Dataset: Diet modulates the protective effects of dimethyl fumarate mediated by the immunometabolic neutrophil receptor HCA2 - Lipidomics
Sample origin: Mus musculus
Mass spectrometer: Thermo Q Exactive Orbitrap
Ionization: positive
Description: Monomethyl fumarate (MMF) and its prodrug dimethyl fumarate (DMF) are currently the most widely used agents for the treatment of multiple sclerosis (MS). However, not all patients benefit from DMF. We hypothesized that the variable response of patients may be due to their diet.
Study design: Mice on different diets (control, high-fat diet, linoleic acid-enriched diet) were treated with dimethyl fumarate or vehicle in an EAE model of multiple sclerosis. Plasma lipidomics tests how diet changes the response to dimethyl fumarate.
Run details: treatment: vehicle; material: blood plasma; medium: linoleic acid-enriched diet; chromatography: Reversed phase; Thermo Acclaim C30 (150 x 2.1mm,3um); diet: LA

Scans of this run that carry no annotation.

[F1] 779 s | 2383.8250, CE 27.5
| m/z | rel. int. |
|---|---|
| 184.0740 | 100 |
| 810.6081 | 59 |
| 627.5386 | 57 |
| 751.5292 | 39 |
| 628.5334 | 30 |
| 811.6022 | 23 |
| 605.5502 | 22 |
| 198.0892 | 21 |
| 1242.3964 | 21 |
| 2095.4011 | 20 |
| 889.1498 | 19 |
| 2000.3115 | 18 |
| 275.0142 | 14 |
| 336.6844 | 14 |
| 260.5095 | 14 |
| 298.3651 | 14 |
| 203.1201 | 12 |

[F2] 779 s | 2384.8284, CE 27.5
| m/z | rel. int. |
|---|---|
| 184.0740 | 100 |
| 810.6016 | 59 |
| 627.5339 | 58 |
| 751.5306 | 40 |
| 504.3484 | 27 |
| 198.0897 | 24 |
| 605.5518 | 24 |
| 1727.2889 | 17 |
| 1201.9121 | 17 |
| 628.5350 | 17 |
| 752.5317 | 15 |
| 811.6094 | 14 |
| 1489.1963 | 14 |
| 1045.7065 | 13 |
| 682.0736 | 13 |
| 1238.9858 | 13 |
| 809.1647 | 12 |
| 834.6647 | 12 |
| 366.0503 | 11 |
| 505.3535 | 10 |
| 462.4131 | 10 |
| 262.0383 | 10 |

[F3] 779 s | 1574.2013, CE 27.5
| m/z | rel. int. |
|---|---|
| 184.0739 | 100 |
| 146.9815 | 4 |
| 125.0000 | 4 |

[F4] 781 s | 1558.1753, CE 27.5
| m/z | rel. int. |
|---|---|
| 184.0739 | 100 |

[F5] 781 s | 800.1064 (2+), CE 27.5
| m/z | rel. int. |
|---|---|
| 184.0739 | 100 |
| 185.0767 | 7 |
| 504.3468 | 6 |

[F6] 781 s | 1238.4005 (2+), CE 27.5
| m/z | rel. int. |
|---|---|
| 810.6007 | 100 |
| 627.5339 | 84 |
| 751.5269 | 62 |
| 811.6023 | 23 |
| 605.5494 | 20 |
| 752.5284 | 20 |
| 628.5389 | 20 |
| 606.5576 | 9 |
| 467.2532 | 5 |
| 504.3497 | 5 |

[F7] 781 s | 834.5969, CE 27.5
| m/z | rel. int. |
|---|---|
| 651.6013 | 100 |
| 184.0740 | 70 |
| 146.9822 | 61 |
| 86.0967 | 51 |
| 775.5869 | 30 |
| 650.5853 | 17 |
| 91.9534 | 8 |
| 87.1003 | 6 |
| 611.5979 | 5 |

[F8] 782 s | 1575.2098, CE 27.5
| m/z | rel. int. |
|---|---|
| 184.0739 | 100 |

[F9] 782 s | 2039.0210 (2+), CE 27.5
| m/z | rel. int. |
|---|---|
| 810.6008 | 100 |
| 751.5264 | 50 |
| 627.5358 | 49 |
| 811.6082 | 43 |
| 833.6545 | 25 |
| 628.5372 | 21 |
| 774.5800 | 19 |
| 650.5882 | 16 |
| 752.5312 | 15 |
| 605.5520 | 11 |
| 1598.2046 | 10 |
| 812.6019 | 7 |
| 810.7494 | 6 |
| 1599.2179 | 6 |
| 834.6482 | 6 |
| 775.5797 | 6 |
| 802.6346 | 5 |
| 3315.8628 | 5 |
| 2312.4673 | 5 |
| 651.5982 | 4 |
| 606.5585 | 4 |

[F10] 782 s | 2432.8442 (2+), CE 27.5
| m/z | rel. int. |
|---|---|
| 810.5998 | 100 |
| 751.5330 | 56 |
| 627.5325 | 50 |
| 811.5975 | 44 |
| 752.5359 | 34 |
| 774.5797 | 22 |
| 628.5391 | 21 |
| 833.6561 | 11 |
| 1725.5981 | 11 |
| 2040.9821 | 11 |
| 605.5580 | 10 |
| 609.2418 | 9 |
| 618.5828 | 9 |
| 361.7161 | 7 |
| 371.6531 | 6 |

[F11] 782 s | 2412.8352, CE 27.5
| m/z | rel. int. |
|---|---|
| 627.5360 | 100 |
| 810.5978 | 96 |
| 751.5255 | 83 |
| 811.6062 | 66 |
| 628.5421 | 50 |
| 650.5858 | 40 |
| 752.5306 | 38 |
| 605.5479 | 38 |
| 723.3127 | 22 |
| 775.5898 | 22 |
| 184.0728 | 21 |
| 847.4284 | 20 |
| 255.9566 | 18 |
| 198.0902 | 17 |
| 499.6920 | 17 |
| 391.2177 | 17 |

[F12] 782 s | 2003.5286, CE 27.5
| m/z | rel. int. |
|---|---|
| 627.5327 | 100 |
| 810.6037 | 89 |
| 751.5291 | 88 |
| 146.9823 | 51 |
| 605.5513 | 42 |
| 650.5910 | 38 |
| 774.5822 | 33 |
| 184.0738 | 29 |
| 811.6056 | 22 |
| 198.0896 | 20 |
| 1877.2764 | 18 |
| 628.5416 | 17 |
| 868.9945 | 14 |
| 1451.0464 | 13 |
| 433.6629 | 11 |
| 442.7112 | 10 |
| 242.3720 | 8 |
| 162.7662 | 8 |

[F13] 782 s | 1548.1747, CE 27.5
| m/z | rel. int. |
|---|---|
| 184.0739 | 100 |
| 1007.9455 | 6 |
| 551.4137 | 6 |
| 646.2221 | 6 |
| 504.0697 | 5 |
| 554.1799 | 5 |
| 496.7476 | 5 |
| 256.2166 | 4 |

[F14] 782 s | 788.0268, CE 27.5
| m/z | rel. int. |
|---|---|
| 184.0740 | 100 |

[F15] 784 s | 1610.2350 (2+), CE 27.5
| m/z | rel. int. |
|---|---|
| 810.6017 | 100 |
| 627.5352 | 64 |
| 751.5269 | 48 |
| 774.5786 | 41 |
| 650.5868 | 37 |
| 833.6512 | 26 |
| 811.6035 | 23 |
| 605.5516 | 19 |
| 775.5803 | 12 |
| 752.5360 | 11 |
| 628.5423 | 11 |
| 651.5884 | 10 |
| 834.6539 | 8 |
| 1284.0676 | 5 |

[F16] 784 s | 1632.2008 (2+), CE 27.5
| m/z | rel. int. |
|---|---|
| 810.6013 | 100 |
| 627.5349 | 59 |
| 751.5271 | 57 |
| 811.6061 | 22 |
| 605.5516 | 16 |
| 628.5386 | 14 |
| 752.5274 | 11 |
| 1598.2202 | 7 |
| 1599.2184 | 5 |
| 606.5587 | 5 |

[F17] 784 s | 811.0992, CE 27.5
| m/z | rel. int. |
|---|---|
| 146.9822 | 100 |
| 627.5341 | 32 |
| 86.0967 | 30 |
| 184.0739 | 27 |
| 605.5521 | 16 |
| 751.5254 | 9 |
| 91.9532 | 5 |

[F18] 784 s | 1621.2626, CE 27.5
| m/z | rel. int. |
|---|---|
| 650.5869 | 100 |
| 774.5797 | 60 |
| 627.5317 | 44 |
| 146.9823 | 30 |
| 810.6055 | 25 |
| 833.6538 | 23 |
| 751.5309 | 20 |
| 605.5574 | 13 |
| 1137.3466 | 7 |
| 198.0898 | 7 |
| 184.0742 | 5 |
| 628.5394 | 5 |
| 422.9927 | 4 |

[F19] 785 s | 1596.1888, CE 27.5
| m/z | rel. int. |
|---|---|
| 627.5374 | 100 |
| 146.9822 | 88 |
| 810.6080 | 80 |
| 184.0737 | 60 |
| 751.5319 | 35 |
| 752.5341 | 30 |
| 605.5549 | 29 |
| 1261.4517 | 26 |
| 993.0234 | 25 |
| 625.5159 | 24 |
| 266.2602 | 20 |
| 305.6986 | 19 |
| 169.0407 | 15 |

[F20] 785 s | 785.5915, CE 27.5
| m/z | rel. int. |
|---|---|
| 184.0739 | 100 |
| 86.0967 | 4 |

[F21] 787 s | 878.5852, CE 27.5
| m/z | rel. int. |
|---|---|
| 146.9822 | 100 |
| 627.5342 | 66 |
| 751.5274 | 34 |
| 810.6014 | 31 |
| 86.0967 | 31 |
| 605.5524 | 27 |
| 91.9504 | 4 |

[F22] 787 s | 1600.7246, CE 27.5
| m/z | rel. int. |
|---|---|
| 184.0740 | 100 |
| 146.9822 | 65 |
| 628.5370 | 53 |
| 627.5336 | 38 |
| 752.5312 | 27 |
| 811.6042 | 27 |
| 751.5270 | 24 |
| 629.5411 | 21 |
| 810.6010 | 20 |
| 606.5559 | 19 |
| 812.6093 | 18 |
| 753.5342 | 15 |
| 605.5523 | 14 |
| 198.0899 | 7 |
| 607.5579 | 7 |
| 185.0771 | 4 |

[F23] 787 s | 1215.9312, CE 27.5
| m/z | rel. int. |
|---|---|
| 146.9823 | 100 |
| 91.9499 | 90 |
| 650.5821 | 68 |
| 627.5333 | 49 |
| 86.0968 | 46 |
| 774.5757 | 33 |
| 810.5933 | 29 |
| 751.5233 | 28 |
| 833.6504 | 17 |
| 605.5491 | 16 |
| 832.7891 | 15 |
| 378.2261 | 15 |
| 754.3763 | 14 |
| 621.1611 | 14 |
| 513.0784 | 13 |
| 101.9885 | 11 |
| 118.0042 | 10 |

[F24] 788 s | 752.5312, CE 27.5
| m/z | rel. int. |
|---|---|
| 91.9494 | 100 |
| 146.9827 | 41 |
| 91.9557 | 28 |
| 437.1392 | 12 |
| 354.0004 | 12 |
| 696.5005 | 11 |
| 712.0787 | 10 |
| 308.2770 | 10 |
| 165.8186 | 10 |
| 316.8132 | 9 |
| 206.7827 | 9 |
| 192.1463 | 9 |
| 79.0667 | 8 |

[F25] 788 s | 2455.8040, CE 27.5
| m/z | rel. int. |
|---|---|
| 810.6024 | 100 |
| 627.5335 | 89 |
| 811.6141 | 63 |
| 751.5309 | 60 |
| 605.5565 | 34 |
| 951.3636 | 33 |
| 843.5756 | 31 |
| 630.8959 | 30 |

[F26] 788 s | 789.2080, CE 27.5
| m/z | rel. int. |
|---|---|
| 184.0740 | 100 |

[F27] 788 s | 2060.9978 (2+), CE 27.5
| m/z | rel. int. |
|---|---|
| 810.6016 | 100 |
| 627.5369 | 63 |
| 751.5326 | 59 |
| 811.6080 | 50 |
| 605.5490 | 24 |
| 2090.5859 | 23 |
| 2422.2324 | 22 |
| 3558.6284 | 21 |
| 1634.2042 | 19 |
| 1777.1071 | 19 |
| 945.2755 | 18 |
| 504.7032 | 18 |
| 1299.5553 | 18 |
| 629.5467 | 18 |
| 1388.4427 | 18 |
| 926.4319 | 18 |
| 752.5396 | 17 |
| 440.7843 | 14 |
| 312.2939 | 13 |

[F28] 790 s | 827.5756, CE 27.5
| m/z | rel. int. |
|---|---|
| 184.0740 | 100 |
| 185.0774 | 11 |
| 86.0967 | 8 |
| 162.9563 | 7 |

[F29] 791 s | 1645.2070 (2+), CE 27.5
| m/z | rel. int. |
|---|---|
| 810.6012 | 100 |
| 751.5298 | 74 |
| 627.5326 | 61 |
| 836.6218 | 36 |
| 752.5363 | 26 |
| 811.5912 | 23 |
| 777.5436 | 22 |
| 653.5490 | 22 |
| 605.5526 | 20 |
| 628.5411 | 19 |
| 2338.1895 | 16 |
| 1782.7419 | 14 |
| 608.4680 | 11 |

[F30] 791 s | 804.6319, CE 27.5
| m/z | rel. int. |
|---|---|
| 804.6344 | 100 |
| 184.0739 | 45 |
| 91.9543 | 5 |
| 185.0779 | 2 |
| 91.9481 | 2 |
| 86.0970 | 2 |
| 621.4825 | 2 |
| 387.2892 | 2 |
| 146.9832 | 2 |
| 692.3708 | 2 |
